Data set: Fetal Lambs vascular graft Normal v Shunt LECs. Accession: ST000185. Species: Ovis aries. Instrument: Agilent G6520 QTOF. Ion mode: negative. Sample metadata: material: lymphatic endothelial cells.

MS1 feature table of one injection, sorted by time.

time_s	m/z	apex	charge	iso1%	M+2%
1602	318.893	1.4e3	-	-	-
1602	196.890	1.3e3	-	-	-
1602	256.897	1.2e3	-	-	-
1602	138.936	1.0e3	-	-	-
1602	205.011	8.6e2	-	-	-
1602	312.989	8.3e2	-	-	-
1603	194.884	1.7e3	-	-	-
1603	312.898	1.0e3	-	-	-
1603	353.855	9.8e2	-	-	-
1604	137.936	1.4e3	-	-	-
1604	473.264	9.5e2	-	-	-
1605	234.923	1.7e3	-	-	-
1605	98.952	1.1e3	-	-	-
1606	371.872	1.1e3	-	-	-
1606	372.872	1.0e3	-	-	-
1606	259.920	9.8e2	-	-	-
1606	432.902	8.8e2	-	-	-
1607	430.836	1.3e3	-	-	-
1607	198.996	1.2e3	-	-	-
1608	407.279	1.7e3	-	-	-
1608	312.984	1.0e3	-	-	-
1608	176.975	9.6e2	-	-	-
1608	354.951	8.7e2	-	-	-
1609	416.269	1.6e3	-	-	-
1609	807.990	1.1e3	-	-	-
1609	275.221	9.4e2	-	-	-
1609	161.003	9.4e2	-	-	-
1609	280.238	8.7e2	-	-	-
1609	115.076	8.3e2	-	-	-
1610	223.023	1.6e3	-	-	-
1610	193.026	1.5e3	-	-	-
1610	214.914	1.3e3	-	-	-
1610	253.023	1.2e3	-	-	-
1610	209.002	9.1e2	-	-	-
1610	406.865	8.2e2	-	-	-
1611	256.234	1.5e3	-	-	-
1611	607.383	1.1e3	-	-	-
1611	275.218	1.1e3	-	-	-
1611	447.274	1.0e3	-	-	-
1612	234.921	1.8e3	-	-	-
